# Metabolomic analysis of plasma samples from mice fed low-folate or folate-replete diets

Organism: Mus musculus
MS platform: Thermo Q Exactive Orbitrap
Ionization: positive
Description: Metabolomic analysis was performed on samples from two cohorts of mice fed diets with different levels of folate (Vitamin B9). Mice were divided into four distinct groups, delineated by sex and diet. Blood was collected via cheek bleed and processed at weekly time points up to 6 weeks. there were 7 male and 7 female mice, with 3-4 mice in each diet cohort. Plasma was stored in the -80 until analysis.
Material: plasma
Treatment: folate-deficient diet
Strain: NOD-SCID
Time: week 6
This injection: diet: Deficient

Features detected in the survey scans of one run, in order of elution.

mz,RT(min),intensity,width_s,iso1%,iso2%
103.087,0.16,5.8e5,5,-,-
151.098,0.16,3.9e5,7,-,-
110.071,0.16,3.3e5,5,-,-
153.114,0.16,2.8e5,7,-,-
111.092,0.16,2.5e5,5,-,-
137.082,0.16,2.5e5,6,-,-
128.082,0.16,2.3e5,7,-,-
172.072,0.16,2.0e5,6,-,-
97.076,0.16,2.0e5,6,-,-
139.098,0.16,1.0e5,6,-,-
212.011,0.32,6.5e4,9,-,-
103.087,0.56,3.9e5,6,-,-
153.114,0.56,1.9e5,9,-,-
84.056,0.56,1.4e5,8,-,-
111.092,0.56,1.4e5,16,-,-
87.092,0.56,1.3e5,5,-,-
128.118,0.56,1.1e5,7,-,-
139.098,0.56,6.1e4,24,-,-
151.098,0.58,2.1e5,7,-,-
178.109,0.58,7.2e4,11,-,-
212.079,0.62,1.0e5,25,-,-
223.096,0.62,5.9e4,22,-,-
103.087,0.71,4.4e5,5,-,-
213.094,0.73,1.8e5,7,-,-
474.893,0.73,6.3e4,50,-,-
211.097,0.81,5.7e4,41,-,-
212.112,0.95,5.8e4,15,-,-
135.096,1.01,6.1e4,28,-,-
101.060,1.03,6.0e5,39,6,-
153.114,1.03,2.4e5,17,-,-
172.072,1.03,2.2e5,7,-,-
137.082,1.03,1.7e5,9,-,-
103.087,1.05,5.5e5,7,-,-
151.098,1.05,2.7e5,11,-,-
125.082,1.05,1.5e5,9,-,-
84.056,1.05,1.4e5,13,-,-
115.087,1.05,9.4e4,6,-,-
211.181,1.09,9.4e4,41,-,-
111.092,1.13,2.5e5,13,-,-
119.082,1.13,1.4e5,13,-,-
89.071,1.13,6.1e4,16,-,-
212.174,1.15,1.1e5,19,-,-
199.217,1.21,6.7e4,35,-,-
105.954,1.25,1.4e5,86,-,-
135.107,1.27,7.1e4,18,-,-
235.913,1.29,3.9e5,88,-,-
121.966,1.29,2.2e5,90,-,-
172.072,1.29,1.7e5,13,-,-
237.911,1.29,9.4e4,76,-,-
135.096,1.31,6.4e4,11,-,-
181.097,1.31,5.8e4,45,-,-
111.092,1.33,1.8e5,9,-,-
103.087,1.37,2.8e5,5,-,-
212.106,1.37,2.7e5,43,-,-
816.701,1.37,5.9e4,11,-,-
135.107,1.37,5.7e4,9,-,-
318.170,1.39,6.6e4,43,-,-
233.915,1.43,4.4e5,98,-,-
103.955,1.49,3.0e5,105,-,-
212.087,1.49,2.9e5,52,-,-
575.503,1.51,6.0e5,8,49,-
89.840,1.51,3.2e5,13,-,-
600.506,1.53,6.8e5,5,-,-
603.534,1.53,6.0e5,9,33,-
430.380,1.53,5.3e5,19,-,-
748.525,1.53,4.6e5,4,-,-
878.571,1.53,3.9e5,4,-,-
859.531,1.53,3.5e5,6,78,-
723.540,1.53,3.3e5,10,129,-
880.588,1.53,2.4e5,5,-,-
602.521,1.53,1.4e5,5,-,-
792.552,1.55,5.5e5,16,-,-
752.558,1.55,4.3e5,14,-,-
855.568,1.55,3.6e5,8,-,-
89.953,1.55,3.3e5,14,-,-
429.372,1.55,2.9e5,10,-,-
694.518,1.57,6.2e5,7,85,-
794.567,1.57,3.8e5,16,-,-
92.508,1.57,3.4e5,7,-,-
520.897,1.57,3.2e5,9,-,-
790.536,1.57,3.1e5,7,-,-
716.522,1.57,2.7e5,8,-,-
297.082,1.57,2.7e5,12,-,-
86.726,1.57,1.8e5,10,-,-
730.537,1.59,7.0e5,19,-,-
766.572,1.59,6.5e5,15,49,-
770.566,1.59,5.9e5,24,-,-
92.844,1.59,5.6e5,8,-,-
856.578,1.59,5.3e5,10,-,-
674.285,1.59,5.3e5,9,-,-
793.556,1.59,4.6e5,8,-,-
790.573,1.59,4.0e5,20,-,-
81.394,1.59,3.0e5,16,-,-
213.094,1.59,2.8e5,9,-,-
92.620,1.59,2.5e5,5,-,-
90.401,1.59,2.4e5,13,-,-
89.728,1.61,5.9e5,17,-,-
860.613,1.61,5.9e5,9,-,-
754.536,1.61,5.6e5,18,-,-
189.641,1.61,4.8e5,21,-,-
